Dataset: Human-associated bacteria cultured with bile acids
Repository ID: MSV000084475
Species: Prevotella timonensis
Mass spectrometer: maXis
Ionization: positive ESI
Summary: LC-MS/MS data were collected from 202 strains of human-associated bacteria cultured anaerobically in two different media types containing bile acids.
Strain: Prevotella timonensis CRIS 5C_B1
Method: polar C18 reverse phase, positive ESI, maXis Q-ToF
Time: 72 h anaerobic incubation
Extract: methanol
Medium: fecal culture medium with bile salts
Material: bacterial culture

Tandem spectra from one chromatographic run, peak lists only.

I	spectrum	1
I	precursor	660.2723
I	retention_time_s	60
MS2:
84.0807 / 3; 85.0301 / 3; 97.0292 / 13; 115.0373 / 5; 133.0517 / 9; 143.0803 / 6;
144.1044 / 4; 152.0583 / 4; 157.0490 / 4; 171.0742 / 4; 200.1281 / 19; 210.1149 / 13;
211.0614 / 5; 213.0881 / 4; 218.1363 / 7; 219.1395 / 4; 228.1227 / 19; 242.1128 / 4;
246.1338 / 100; 247.1373 / 16; 248.1407 / 3; 264.1467 / 11; 270.1085 / 4; 360.1656 / 5;
378.1834 / 16; 464.2186 / 4; 644.3279 / 3; 660.2720 / 5

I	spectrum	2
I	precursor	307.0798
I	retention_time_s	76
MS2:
84.0799 / 7; 86.0619 / 5; 97.0273 / 10; 110.0738 / 4; 127.0846 / 4; 128.0436 / 3;
129.1036 / 6; 135.0294 / 11; 136.0622 / 79; 143.0840 / 5; 143.1189 / 8; 152.0567 / 100;
152.1084 / 2; 153.0534 / 7; 158.1328 / 4; 171.0785 / 6; 172.0975 / 2; 189.0827 / 7;
195.1190 / 3; 208.1161 / 3; 218.0483 / 2; 228.1320 / 2; 244.1702 / 2; 260.1234 / 2;
273.2782 / 3; 290.1513 / 2; 295.0573 / 3; 297.0432 / 3

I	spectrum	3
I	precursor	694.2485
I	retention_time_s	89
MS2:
97.0284 / 14; 115.0403 / 9; 137.0361 / 13; 144.0683 / 9; 165.0556 / 9; 187.0713 / 11;
195.1176 / 9; 199.0893 / 11; 234.1115 / 18; 244.0845 / 11; 276.0814 / 9; 280.1188 / 100;
281.1203 / 15; 297.1172 / 9; 312.0448 / 10; 327.1005 / 9; 358.1995 / 12; 381.1859 / 11;
412.1616 / 15; 479.6803 / 9; 491.2000 / 9; 505.9519 / 12; 533.0928 / 9; 559.9114 / 12;
567.1921 / 10; 640.7572 / 9; 673.6203 / 10; 677.2424 / 9

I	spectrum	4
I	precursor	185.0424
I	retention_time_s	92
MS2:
84.0456 / 9; 84.9612 / 9; 86.0949 / 7; 97.9690 / 100; 98.9720 / 12; 100.9305 / 23;
106.9265 / 10; 110.0693 / 15; 112.9510 / 10; 113.0334 / 9; 113.9642 / 19; 114.9704 / 13;
116.0376 / 11; 118.9417 / 14; 120.9322 / 7; 120.9794 / 7; 122.0572 / 11; 131.9752 / 7;
134.9579 / 8; 136.9543 / 14; 139.0051 / 8; 142.0846 / 10; 150.9761 / 10; 153.0369 / 7;
158.0114 / 9; 159.9689 / 8; 166.0970 / 9; 183.1151 / 9

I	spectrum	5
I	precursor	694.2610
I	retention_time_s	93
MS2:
97.0310 / 17; 120.0823 / 10; 127.0879 / 9; 166.0854 / 10; 184.0785 / 7; 213.0836 / 7;
218.0805 / 7; 229.0745 / 13; 232.1006 / 8; 252.1272 / 11; 262.1037 / 30; 280.1185 / 100;
280.2463 / 8; 281.1195 / 17; 283.1242 / 7; 312.0482 / 7; 377.0895 / 8; 381.1803 / 8;
406.6584 / 7; 412.1882 / 8; 431.1879 / 8; 461.5230 / 7; 469.9688 / 7; 472.2509 / 9;
503.7190 / 7; 545.2102 / 8; 566.7087 / 8; 612.6794 / 7

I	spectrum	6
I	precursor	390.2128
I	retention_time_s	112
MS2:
85.0470 / 12; 111.0681 / 20; 113.0722 / 19; 115.0877 / 17; 126.0910 / 15; 127.0862 / 100;
139.0845 / 16; 155.0841 / 58; 156.0826 / 16; 157.0980 / 17; 169.0974 / 28; 170.0464 / 14;
199.1065 / 13; 211.1170 / 20; 216.1198 / 13; 221.0962 / 14; 226.1149 / 28; 230.0932 / 13;
249.1412 / 12; 255.1525 / 22; 263.1394 / 19; 283.1339 / 20; 308.9272 / 13; 309.1596 / 19;
312.1660 / 15; 340.2011 / 13; 362.1898 / 15; 390.2090 / 14

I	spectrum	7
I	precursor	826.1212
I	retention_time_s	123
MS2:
86.0543 / 1; 133.0636 / 1; 140.0086 / 2; 146.0563 / 2; 186.0903 / 1; 188.0093 / 1;
188.0710 / 36; 189.0771 / 7; 205.0966 / 20; 227.0793 / 2; 250.0667 / 2; 253.1692 / 2;
262.1463 / 1; 280.1228 / 1; 428.1801 / 2; 430.1876 / 2; 440.1217 / 1; 477.9891 / 2;
506.5764 / 1; 519.5789 / 1; 527.0196 / 1; 540.0013 / 2; 578.1049 / 2; 622.0283 / 100;
623.0313 / 9; 624.0414 / 1; 725.2358 / 2; 791.0237 / 1

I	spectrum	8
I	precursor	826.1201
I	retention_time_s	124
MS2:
118.0628 / 1; 146.0582 / 2; 159.0920 / 2; 188.0717 / 21; 189.0746 / 4; 205.0965 / 13;
206.1006 / 2; 207.1056 / 1; 263.1152 / 1; 280.1161 / 2; 289.9403 / 1; 374.1501 / 1;
507.0663 / 1; 612.6058 / 1; 621.9153 / 1; 622.0284 / 100; 623.0312 / 13; 624.0204 / 3;
635.9800 / 1; 673.2056 / 1; 817.4614 / 1

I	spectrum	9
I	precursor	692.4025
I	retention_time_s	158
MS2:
86.0970 / 40; 129.1023 / 20; 136.0757 / 61; 175.1182 / 13; 181.0965 / 22; 199.1803 / 60;
227.1768 / 100; 228.1770 / 15; 245.1178 / 11; 292.1275 / 53; 293.1306 / 19; 322.1918 / 13;
390.2336 / 15; 391.2380 / 11; 421.1735 / 50; 422.1717 / 11; 428.2628 / 35; 435.2689 / 12;
498.2923 / 11; 518.3021 / 17; 534.2684 / 20; 541.3444 / 21; 579.3171 / 26; 579.8377 / 17;
580.3232 / 14; 647.3401 / 17; 648.3467 / 18; 692.4001 / 33

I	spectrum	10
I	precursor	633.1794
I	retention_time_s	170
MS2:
85.0297 / 1; 86.0974 / 2; 120.0793 / 3; 129.0536 / 1; 153.0179 / 4; 175.0020 / 1;
177.0555 / 3; 183.1150 / 1; 186.1242 / 1; 227.1051 / 1; 266.1468 / 1; 284.1258 / 1;
303.0868 / 10; 304.0884 / 2; 325.0675 / 4; 326.0797 / 1; 331.0989 / 17; 332.1017 / 3;
377.0576 / 4; 395.0597 / 2; 401.0815 / 1; 476.1198 / 1; 483.1101 / 7; 487.1233 / 2;
503.0898 / 1; 521.0981 / 1; 631.1688 / 3; 633.1781 / 100

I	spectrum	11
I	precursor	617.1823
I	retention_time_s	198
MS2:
125.9925 / 7; 141.1055 / 5; 167.0275 / 5; 204.0969 / 5; 223.1108 / 5; 227.9658 / 7;
242.1346 / 5; 274.9406 / 5; 291.9409 / 6; 331.1091 / 11; 351.9662 / 5; 365.2143 / 5;
373.9686 / 7; 413.9815 / 8; 415.9647 / 5; 455.9961 / 8; 468.2038 / 5; 475.9904 / 13;
477.9996 / 14; 483.1189 / 14; 504.3102 / 6; 512.8008 / 5; 528.2731 / 6; 531.2043 / 5;
540.0103 / 41; 558.0135 / 26; 563.8563 / 6; 617.1850 / 100

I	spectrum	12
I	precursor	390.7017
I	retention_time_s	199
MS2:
86.0978 / 13; 155.0804 / 11; 171.0805 / 7; 176.1190 / 7; 243.0965 / 8; 257.0974 / 9;
262.1232 / 9; 271.1344 / 26; 275.1281 / 9; 280.1362 / 11; 284.1347 / 10; 309.1678 / 13;
312.6590 / 10; 318.1683 / 33; 318.6646 / 33; 319.1664 / 15; 327.1659 / 7; 331.1811 / 8;
332.1633 / 7; 340.0930 / 10; 341.1679 / 100; 341.6664 / 26; 342.1700 / 12; 357.1376 / 9;
362.1925 / 16; 377.2046 / 7; 389.1890 / 9; 390.7034 / 90

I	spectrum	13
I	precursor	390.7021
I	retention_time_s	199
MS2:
86.0977 / 44; 140.1037 / 9; 155.0816 / 13; 160.9235 / 10; 262.1259 / 33; 271.1221 / 24;
275.1295 / 18; 275.1965 / 12; 280.1324 / 28; 283.0835 / 11; 283.1307 / 11; 284.1342 / 14;
290.1588 / 13; 292.1569 / 12; 309.0604 / 9; 318.1661 / 48; 318.6716 / 29; 327.1705 / 24;
336.1362 / 9; 340.1012 / 12; 340.6805 / 11; 341.1673 / 100; 341.6713 / 49; 342.1665 / 12;
350.7425 / 9; 367.6957 / 10; 382.1877 / 21; 390.6999 / 48

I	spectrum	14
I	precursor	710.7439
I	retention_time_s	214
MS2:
86.0971 / 100; 120.0817 / 16; 136.0754 / 82; 198.1234 / 14; 199.1804 / 57; 200.1814 / 20;
210.1502 / 14; 227.1052 / 18; 227.1752 / 89; 228.1893 / 15; 231.1686 / 26; 254.1455 / 20;
292.1305 / 19; 324.2249 / 17; 366.2213 / 17; 397.1155 / 14; 415.7109 / 14; 421.1791 / 29;
486.2465 / 22; 542.3562 / 15; 550.7580 / 14; 563.6163 / 17; 568.8150 / 14; 613.2190 / 15;
624.3769 / 17; 647.3518 / 14; 659.8581 / 15; 699.3483 / 14

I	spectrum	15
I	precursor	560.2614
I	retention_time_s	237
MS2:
140.0682 / 2; 161.0589 / 2; 187.1372 / 4; 199.1806 / 2; 236.2029 / 2; 254.1593 / 3;
274.9007 / 2; 275.0986 / 2; 297.8473 / 2; 303.0556 / 2; 304.9053 / 2; 330.8582 / 2;
353.0675 / 2; 358.2104 / 2; 393.0739 / 2; 407.1903 / 3; 407.2318 / 2; 435.2158 / 3;
467.4408 / 2; 495.1219 / 2; 500.2170 / 2; 514.9622 / 2; 519.1611 / 2; 535.2781 / 2;
554.2512 / 2; 557.2560 / 3; 558.2447 / 3; 560.2604 / 100

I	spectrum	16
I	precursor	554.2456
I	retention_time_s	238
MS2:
116.0692 / 1; 143.1198 / 1; 147.9993 / 2; 153.0703 / 1; 253.1374 / 1; 281.0780 / 1;
282.0304 / 1; 315.1113 / 1; 332.8959 / 1; 339.2043 / 1; 396.8912 / 1; 400.2166 / 1;
408.2043 / 1; 427.0479 / 1; 447.2525 / 1; 472.0173 / 1; 479.2353 / 1; 484.2516 / 1;
487.6985 / 1; 499.1440 / 1; 500.2170 / 3; 502.2508 / 1; 518.2296 / 7; 519.2214 / 1;
520.1307 / 2; 536.2394 / 16; 537.2398 / 5; 554.2459 / 100

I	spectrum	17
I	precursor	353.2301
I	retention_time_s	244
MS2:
80.9464 / 10; 84.0789 / 11; 86.0965 / 10; 87.0485 / 10; 119.0860 / 9; 128.9518 / 7;
129.1082 / 11; 151.1281 / 11; 156.0908 / 12; 159.1173 / 14; 184.1207 / 10; 188.0662 / 5;
190.0383 / 10; 198.1432 / 6; 203.1480 / 8; 212.0714 / 7; 229.9205 / 8; 234.1275 / 11;
237.1008 / 10; 242.1162 / 8; 253.1890 / 7; 274.9664 / 8; 284.0026 / 11; 295.1832 / 5;
318.2305 / 9; 351.2102 / 7; 351.2350 / 10; 353.2313 / 100

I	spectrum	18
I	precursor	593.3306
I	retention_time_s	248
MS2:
86.0593 / 9; 119.0481 / 7; 120.0769 / 9; 184.0751 / 7; 193.0914 / 9; 201.0411 / 13;
233.1959 / 10; 254.9865 / 9; 259.1703 / 8; 270.8989 / 13; 288.9095 / 7; 295.9471 / 10;
299.0505 / 7; 320.9863 / 10; 326.9411 / 7; 330.0350 / 10; 330.9159 / 8; 373.1603 / 11;
382.9425 / 9; 388.0424 / 10; 388.1847 / 13; 395.1599 / 17; 463.1636 / 9; 480.9139 / 9;
517.7863 / 12; 526.7864 / 10; 560.1159 / 10; 593.3283 / 100

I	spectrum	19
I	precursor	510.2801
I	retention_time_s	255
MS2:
86.0941 / 4; 117.0686 / 4; 203.0296 / 3; 215.1448 / 4; 226.8608 / 3; 231.1162 / 3;
280.9528 / 3; 311.0044 / 3; 353.1888 / 4; 370.0329 / 3; 370.8833 / 3; 377.0031 / 3;
381.1775 / 5; 391.0358 / 4; 396.7028 / 4; 422.9491 / 3; 451.2155 / 3; 456.2549 / 4;
457.2303 / 6; 458.2365 / 3; 464.2718 / 3; 470.2835 / 4; 474.2501 / 6; 490.2626 / 4;
493.2878 / 4; 507.2508 / 4; 508.2691 / 5; 510.2792 / 100

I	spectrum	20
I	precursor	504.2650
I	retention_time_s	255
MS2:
84.0807 / 4; 112.0485 / 6; 179.0825 / 5; 216.9210 / 4; 235.9283 / 4; 247.9563 / 4;
261.1045 / 4; 268.8562 / 4; 288.8605 / 5; 298.1695 / 4; 334.8828 / 5; 343.9194 / 4;
350.1820 / 6; 353.7217 / 6; 389.9604 / 3; 397.1429 / 4; 424.2563 / 3; 460.2681 / 4;
460.8220 / 4; 461.0561 / 4; 461.2657 / 4; 468.2314 / 5; 470.2471 / 5; 486.2499 / 13;
486.5350 / 6; 487.2497 / 3; 502.3286 / 6; 504.2607 / 100

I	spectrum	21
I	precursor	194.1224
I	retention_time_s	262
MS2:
83.0648 / 10; 95.0486 / 6; 98.0621 / 11; 105.0717 / 6; 105.9551 / 7; 107.0507 / 84;
117.0737 / 9; 131.9939 / 11; 135.0430 / 100; 136.0432 / 15; 136.9390 / 7; 148.0714 / 11;
149.0970 / 8; 154.9331 / 8; 165.0606 / 10; 169.0277 / 5; 170.9464 / 7; 180.0924 / 13;
180.9156 / 10; 185.0179 / 10; 185.0679 / 9

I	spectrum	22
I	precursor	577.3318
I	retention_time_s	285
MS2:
120.0834 / 10; 120.9122 / 6; 132.9829 / 11; 149.0260 / 10; 178.9386 / 7; 194.8625 / 7;
196.0441 / 7; 203.0498 / 10; 217.1189 / 7; 229.1487 / 8; 239.0917 / 8; 262.9236 / 8;
264.9539 / 7; 358.1264 / 7; 416.8318 / 9; 444.9330 / 9; 472.8188 / 6; 477.1352 / 10;
482.8434 / 6; 484.5853 / 9; 502.2099 / 7; 520.2406 / 16; 529.0619 / 7; 538.2535 / 100;
539.2443 / 13; 556.2563 / 22; 557.2578 / 7; 562.2804 / 5

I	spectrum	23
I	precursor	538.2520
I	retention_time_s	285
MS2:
166.9410 / 4; 179.0709 / 5; 181.0216 / 4; 194.9387 / 5; 205.9251 / 6; 218.1323 / 5;
264.9332 / 5; 284.0504 / 4; 295.1157 / 5; 305.0874 / 7; 312.1524 / 8; 331.9655 / 7;
370.2679 / 6; 390.1232 / 4; 399.7753 / 4; 412.2180 / 6; 414.1715 / 5; 441.2490 / 6;
448.8841 / 4; 480.3055 / 4; 502.2304 / 25; 520.2372 / 14; 521.2647 / 4; 522.2590 / 5;
532.6880 / 5; 536.1317 / 6; 536.2215 / 4; 538.2490 / 100

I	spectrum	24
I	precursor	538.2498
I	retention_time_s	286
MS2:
86.0974 / 7; 128.9562 / 5; 130.0461 / 6; 158.9640 / 5; 180.8882 / 4; 220.9215 / 4;
226.0652 / 4; 229.0679 / 4; 262.9263 / 4; 277.1139 / 4; 288.8741 / 6; 323.7696 / 6;
336.8895 / 3; 344.9742 / 4; 347.2319 / 5; 434.2185 / 6; 445.0201 / 4; 457.7251 / 3;
486.2678 / 6; 488.7462 / 3; 502.2292 / 13; 503.2419 / 3; 503.3794 / 3; 520.2444 / 19;
521.2411 / 3; 522.2405 / 6; 535.6364 / 6; 538.2510 / 100

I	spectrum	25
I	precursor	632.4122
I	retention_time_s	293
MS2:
147.1150 / 1; 213.1643 / 2; 227.1831 / 1; 245.1547 / 3; 259.1760 / 1; 319.2436 / 2;
337.2531 / 4; 338.2577 / 2; 355.2632 / 100; 356.2673 / 27; 357.2693 / 3; 373.2729 / 22;
374.2784 / 6; 401.2518 / 2; 401.7620 / 1; 410.2562 / 2; 419.2637 / 2; 429.2469 / 1;
431.2773 / 14; 432.2841 / 3; 447.2405 / 14; 448.2456 / 7; 449.2814 / 2; 465.2544 / 26;
466.2563 / 10; 467.2556 / 1; 483.2604 / 6; 484.2740 / 1

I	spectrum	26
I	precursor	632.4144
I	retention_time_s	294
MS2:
145.1029 / 2; 159.1196 / 2; 213.1633 / 3; 245.1534 / 4; 319.2457 / 2; 337.2493 / 3;
355.2641 / 100; 356.2679 / 32; 357.2699 / 6; 373.2736 / 24; 374.2768 / 8; 375.2787 / 2;
410.2574 / 4; 410.7615 / 2; 419.7621 / 3; 428.2626 / 2; 429.2333 / 2; 431.2780 / 31;
432.2838 / 9; 437.2830 / 2; 447.2419 / 17; 448.2464 / 2; 449.2914 / 3; 465.2538 / 22;
466.2529 / 5; 483.2603 / 8; 623.4057 / 2; 623.9066 / 2

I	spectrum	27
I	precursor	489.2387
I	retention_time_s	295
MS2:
80.9477 / 48; 82.9449 / 10; 199.1456 / 8; 212.1549 / 6; 213.1173 / 6; 239.1748 / 6;
295.2325 / 6; 335.1180 / 6; 337.2570 / 9; 341.1289 / 6; 356.2670 / 12; 393.2035 / 18;
396.6810 / 6; 411.2159 / 9; 419.2047 / 6; 431.2751 / 100; 432.2796 / 37; 433.2455 / 11;
438.6589 / 13; 447.2411 / 45; 447.3669 / 8; 453.2561 / 37; 454.2611 / 8; 465.2553 / 31;
466.2543 / 13; 469.2538 / 6; 474.2450 / 6; 483.2585 / 8

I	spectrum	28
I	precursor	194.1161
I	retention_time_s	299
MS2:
83.9292 / 6; 97.0082 / 7; 107.0090 / 10; 107.0484 / 49; 110.9808 / 5; 118.9119 / 6;
121.0493 / 6; 133.1012 / 5; 135.0455 / 100; 136.0449 / 10; 168.9356 / 6; 180.9089 / 6;
194.1128 / 5

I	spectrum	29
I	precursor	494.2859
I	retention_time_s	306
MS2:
90.9838 / 7; 97.0100 / 5; 124.9528 / 8; 243.1051 / 6; 246.8604 / 6; 271.1595 / 5;
277.1323 / 8; 282.8742 / 5; 282.8950 / 5; 290.0811 / 6; 312.1223 / 6; 327.9052 / 5;
346.1487 / 7; 348.2174 / 8; 352.9278 / 6; 363.2780 / 6; 371.2178 / 6; 374.4086 / 5;
392.1635 / 7; 430.1433 / 8; 435.2013 / 7; 453.2656 / 7; 465.2520 / 4; 468.3193 / 5;
477.2567 / 6; 488.8848 / 4; 494.2845 / 100

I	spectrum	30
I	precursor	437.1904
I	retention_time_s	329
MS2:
112.0776 / 7; 124.9904 / 8; 145.0285 / 11; 158.9268 / 12; 159.9784 / 8; 170.1569 / 9;
176.9743 / 6; 178.9604 / 5; 232.9239 / 6; 236.1662 / 7; 236.9230 / 9; 239.8459 / 10;
252.9237 / 7; 319.8860 / 7; 322.9058 / 10; 327.8730 / 6; 341.1624 / 7; 377.0366 / 6;
397.1924 / 7; 437.1942 / 100

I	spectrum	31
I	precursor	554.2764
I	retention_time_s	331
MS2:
120.0813 / 18; 128.9571 / 17; 132.9823 / 9; 140.0679 / 100; 141.0713 / 10; 142.9502 / 9;
158.9654 / 16; 196.8804 / 7; 226.9611 / 9; 238.9199 / 9; 246.8861 / 11; 260.8906 / 12;
275.9266 / 7; 289.0061 / 8; 289.9294 / 10; 342.8546 / 13; 354.8887 / 7; 364.0808 / 16;
366.9048 / 7; 427.8206 / 7; 437.1913 / 44; 440.7451 / 8; 459.9910 / 10; 462.4057 / 7;
466.1201 / 7; 466.8209 / 16; 480.8276 / 12; 499.1512 / 6

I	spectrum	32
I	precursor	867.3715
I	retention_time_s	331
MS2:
87.0560 / 4; 118.9696 / 2; 183.1454 / 2; 198.9511 / 3; 199.0763 / 3; 226.9525 / 3;
245.1316 / 5; 323.2184 / 3; 337.8760 / 3; 349.1868 / 3; 425.2203 / 3; 429.2655 / 3;
437.1866 / 4; 438.2222 / 3; 453.0749 / 3; 453.1679 / 100; 453.2673 / 3; 454.1695 / 34;
455.1698 / 19; 456.1665 / 4; 589.0809 / 3; 591.6862 / 4; 621.7458 / 3; 686.0051 / 3;
709.4053 / 3; 725.2626 / 3; 754.2664 / 3; 782.7142 / 3

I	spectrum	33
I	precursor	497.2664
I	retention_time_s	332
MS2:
83.0599 / 52; 112.9935 / 7; 116.0576 / 7; 119.0868 / 6; 124.9906 / 13; 135.0983 / 9;
158.9621 / 6; 172.9439 / 6; 174.0318 / 7; 229.0449 / 10; 247.2355 / 4; 260.1084 / 7;
269.0668 / 7; 277.0794 / 7; 282.8718 / 5; 286.0303 / 9; 365.0867 / 9; 366.0924 / 7;
387.1343 / 8; 408.8841 / 9; 411.1679 / 9; 437.1943 / 100; 437.3876 / 7; 438.1967 / 36;
440.2019 / 7; 440.9968 / 4; 454.1636 / 7; 490.1819 / 5

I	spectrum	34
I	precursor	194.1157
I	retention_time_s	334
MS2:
77.0402 / 10; 77.0810 / 6; 95.0471 / 9; 105.0430 / 7; 107.0488 / 88; 108.0555 / 10;
126.9533 / 7; 133.0632 / 7; 135.0448 / 100; 136.0495 / 16; 136.9612 / 6; 139.0519 / 10;
148.9436 / 7; 165.0680 / 8; 192.1729 / 8; 194.1170 / 7

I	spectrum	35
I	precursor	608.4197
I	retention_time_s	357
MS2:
147.1168 / 4; 161.1337 / 3; 181.1210 / 2; 207.1382 / 2; 211.1479 / 4; 215.1828 / 4;
221.1529 / 4; 233.1529 / 2; 261.1851 / 4; 275.2021 / 5; 321.2589 / 5; 339.2722 / 6;
357.2790 / 100; 358.2812 / 33; 359.2822 / 4; 394.2587 / 3; 403.2662 / 4; 403.7670 / 4;
412.2694 / 4; 413.2339 / 4; 421.2764 / 4; 431.2493 / 18; 449.2594 / 32; 450.2606 / 9;
467.2690 / 20; 468.2722 / 4; 599.9351 / 2; 608.4250 / 5

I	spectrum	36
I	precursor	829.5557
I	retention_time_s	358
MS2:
123.0393 / 2; 184.0738 / 8; 185.0726 / 2; 249.1110 / 1; 357.2850 / 2; 415.2840 / 12;
416.2850 / 4; 417.2738 / 2; 417.3086 / 2; 431.2588 / 1; 435.2440 / 3; 437.1929 / 30;
437.2645 / 100; 437.3298 / 1; 438.1964 / 11; 438.2685 / 28; 439.2056 / 2; 439.2906 / 2;
455.2764 / 5; 609.8615 / 1; 635.8821 / 2; 730.3100 / 1; 753.4891 / 2; 825.5496 / 1;
826.5001 / 2; 826.5591 / 1; 827.5361 / 2; 829.5534 / 7

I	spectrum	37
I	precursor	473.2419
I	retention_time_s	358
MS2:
80.9482 / 87; 200.9501 / 8; 261.1634 / 8; 307.1144 / 7; 308.1217 / 7; 332.0779 / 7;
358.2795 / 4; 395.2236 / 9; 413.2346 / 15; 415.2805 / 100; 416.2853 / 17; 417.2801 / 5;
427.0046 / 8; 429.2321 / 10; 430.2165 / 9; 431.2543 / 10; 433.2794 / 14; 433.4181 / 10;
434.2442 / 8; 434.3029 / 14; 437.2658 / 45; 439.2755 / 8; 449.2642 / 31; 450.2566 / 6;
455.0674 / 4; 465.6992 / 10; 468.2713 / 7

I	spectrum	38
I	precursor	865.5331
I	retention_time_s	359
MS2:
80.9473 / 17; 84.0429 / 3; 107.0582 / 4; 169.1317 / 3; 200.9902 / 3; 206.0654 / 3;
211.1438 / 3; 233.0375 / 3; 357.2818 / 12; 419.2201 / 3; 429.2223 / 3; 437.2657 / 18;
438.2646 / 3; 439.2834 / 3; 449.2594 / 3; 455.2846 / 3; 460.2889 / 3; 471.2261 / 3;
473.2425 / 100; 474.2409 / 18; 475.1734 / 4; 475.2424 / 36; 476.0263 / 3; 476.2410 / 7;
496.3639 / 4; 505.2664 / 4; 525.7661 / 3; 823.5392 / 3

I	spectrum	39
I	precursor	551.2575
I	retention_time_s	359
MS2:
105.0685 / 5; 109.0973 / 4; 133.0996 / 4; 140.0719 / 6; 157.0839 / 13; 158.9687 / 5;
160.9797 / 5; 233.1046 / 6; 243.0754 / 4; 255.1272 / 6; 269.0781 / 8; 339.2791 / 6;
346.9697 / 5; 361.0023 / 5; 361.2907 / 6; 415.2787 / 10; 432.2646 / 8; 435.2373 / 5;
437.2660 / 100; 438.2677 / 26; 439.2698 / 13; 450.9821 / 5; 457.2803 / 5; 489.2177 / 5;
492.1997 / 5; 498.1628 / 7; 505.2521 / 26; 526.1999 / 5

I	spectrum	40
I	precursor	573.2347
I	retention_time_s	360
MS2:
109.0266 / 7; 175.1483 / 7; 217.1359 / 8; 222.0087 / 6; 225.0757 / 5; 228.8428 / 6;
232.8996 / 3; 317.6889 / 7; 385.9659 / 5; 415.2803 / 11; 427.2079 / 8; 437.2621 / 100;
438.2729 / 14; 439.2786 / 6; 449.2650 / 19; 467.2726 / 4; 489.2282 / 7; 505.2495 / 5;
507.2146 / 3; 511.2373 / 4; 531.1663 / 5; 537.2127 / 6; 542.1196 / 6; 547.1772 / 7;
549.1950 / 5; 573.2301 / 9

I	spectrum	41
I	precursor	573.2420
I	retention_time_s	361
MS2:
162.9287 / 9; 179.0722 / 9; 179.1026 / 8; 185.1300 / 7; 234.0850 / 9; 245.0365 / 8;
263.9216 / 9; 288.9139 / 11; 415.2880 / 6; 433.2958 / 9; 437.2603 / 100; 438.2667 / 44;
439.2405 / 8; 439.2648 / 7; 473.1969 / 7; 478.2804 / 6; 489.2322 / 6; 502.9850 / 6;
505.2453 / 7; 527.2673 / 5; 529.2200 / 15; 551.1455 / 8; 571.3094 / 7

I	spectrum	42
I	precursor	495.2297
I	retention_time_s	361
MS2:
121.0631 / 9; 128.9512 / 10; 183.1426 / 8; 189.0093 / 6; 237.1348 / 9; 256.1691 / 9;
288.9294 / 7; 289.0805 / 10; 351.1351 / 12; 359.1365 / 11; 370.1529 / 8; 374.8543 / 12;
416.2758 / 8; 419.2494 / 9; 432.2449 / 12; 435.1554 / 7; 437.2643 / 100; 438.2582 / 23;
450.2685 / 8; 457.1680 / 10; 495.2303 / 13

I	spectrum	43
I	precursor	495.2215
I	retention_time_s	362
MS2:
80.9497 / 10; 90.9783 / 30; 156.9924 / 10; 158.9621 / 15; 159.0162 / 4; 177.0159 / 7;
184.1360 / 11; 186.9098 / 6; 224.1624 / 11; 237.1499 / 8; 238.8746 / 6; 258.8961 / 5;
342.9911 / 11; 361.1774 / 5; 392.9645 / 5; 395.2098 / 4; 398.2560 / 10; 404.7327 / 5;
405.7426 / 5; 419.1906 / 9; 419.2592 / 5; 431.2550 / 4; 437.2661 / 100; 438.2637 / 31;
439.2711 / 4; 477.1856 / 7; 495.2256 / 5

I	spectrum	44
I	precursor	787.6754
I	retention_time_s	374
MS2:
86.1174 / 4; 87.1002 / 4; 158.9651 / 4; 164.1664 / 5; 168.0181 / 6; 184.0728 / 100;
184.8937 / 5; 185.0787 / 11; 216.9253 / 7; 226.9535 / 10; 243.9455 / 7; 245.1159 / 5;
264.9347 / 12; 284.1055 / 5; 310.9270 / 13; 332.1877 / 4; 393.0439 / 6; 471.2505 / 6;
517.8923 / 5; 545.1498 / 4; 573.3223 / 4; 604.8090 / 4; 612.2071 / 4; 632.9829 / 6;
667.4926 / 5; 682.9293 / 5; 707.9786 / 5; 712.4338 / 5

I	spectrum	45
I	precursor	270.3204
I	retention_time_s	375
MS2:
79.0532 / 29; 102.1297 / 25; 121.1025 / 25; 132.9901 / 34; 186.2221 / 100; 190.1042 / 15;
228.1973 / 34; 244.0821 / 20

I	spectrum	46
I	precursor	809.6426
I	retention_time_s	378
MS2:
176.0570 / 10; 184.0745 / 100; 189.0165 / 15; 190.0797 / 10; 200.9522 / 8; 226.8402 / 10;
226.9510 / 39; 334.9248 / 14; 352.9321 / 16; 361.1476 / 8; 366.1392 / 9; 404.9248 / 16;
414.8620 / 9; 434.8024 / 8; 438.2690 / 9; 446.8737 / 8; 458.7718 / 8; 462.9120 / 9;
470.0612 / 8; 487.8644 / 8; 540.8882 / 12; 604.5997 / 11; 605.5984 / 9; 626.5975 / 14;
627.5826 / 8; 723.1926 / 14; 734.6784 / 11; 754.5588 / 12

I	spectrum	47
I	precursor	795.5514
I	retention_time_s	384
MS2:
137.1240 / 12; 184.0717 / 20; 190.9153 / 8; 200.9504 / 19; 237.1389 / 13; 243.0560 / 10;
264.2680 / 9; 275.9669 / 11; 330.9078 / 11; 392.8922 / 15; 401.4772 / 13; 421.1631 / 9;
430.7404 / 9; 438.2167 / 13; 445.7154 / 13; 472.8999 / 19; 488.8932 / 13; 556.8580 / 10;
607.0552 / 9; 635.1525 / 9; 641.2614 / 10; 666.4423 / 9; 706.7330 / 13; 727.5818 / 9;
729.5602 / 11; 738.5507 / 10; 740.5918 / 10; 795.5414 / 100

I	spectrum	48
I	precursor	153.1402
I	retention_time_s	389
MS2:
96.0780 / 6; 98.0871 / 17; 111.0534 / 7; 114.0419 / 6; 125.0974 / 9; 135.0285 / 8;
137.1135 / 8; 153.1377 / 100

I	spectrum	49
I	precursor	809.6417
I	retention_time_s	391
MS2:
86.0968 / 4; 104.1104 / 3; 109.0992 / 4; 124.9970 / 4; 128.9586 / 6; 184.0736 / 100;
185.0744 / 3; 200.9528 / 13; 224.0650 / 3; 313.0436 / 4; 336.9248 / 6; 342.8709 / 4;
352.8422 / 4; 427.1750 / 4; 435.3388 / 4; 583.1667 / 5; 586.2023 / 5; 624.8461 / 3;
626.5786 / 21; 627.5872 / 13; 692.9875 / 3; 744.3158 / 4; 750.5801 / 14; 751.6125 / 5;
752.5831 / 4; 753.5441 / 7; 807.5439 / 4; 809.6503 / 10

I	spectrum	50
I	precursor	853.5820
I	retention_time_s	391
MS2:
80.9473 / 9; 90.9757 / 9; 162.0776 / 13; 163.0598 / 9; 184.0743 / 48; 186.0725 / 16;
200.9538 / 15; 204.0839 / 20; 205.0840 / 9; 231.1730 / 9; 300.9029 / 9; 308.1527 / 10;
320.8655 / 9; 352.9284 / 14; 378.9204 / 29; 446.9020 / 15; 479.3207 / 9; 491.2594 / 10;
599.5067 / 9; 658.6379 / 10; 670.6136 / 14; 671.6179 / 18; 724.5346 / 9; 794.6215 / 26;
810.4196 / 10; 844.4020 / 11; 850.6770 / 12; 853.5845 / 100

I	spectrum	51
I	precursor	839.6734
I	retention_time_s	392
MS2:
158.9631 / 10; 174.0308 / 11; 184.0736 / 57; 185.0835 / 10; 186.8806 / 10; 200.9536 / 24;
218.9257 / 11; 226.9484 / 75; 242.8450 / 10; 312.8377 / 12; 327.0327 / 10; 332.2717 / 10;
362.9233 / 29; 653.6074 / 16; 654.6182 / 33; 655.6135 / 17; 656.5916 / 81; 656.9669 / 11;
657.5921 / 16; 658.6279 / 11; 778.5848 / 11; 779.6066 / 10; 780.5817 / 100; 781.5912 / 33;
782.5983 / 19; 835.8712 / 12; 837.6951 / 19; 839.6649 / 45
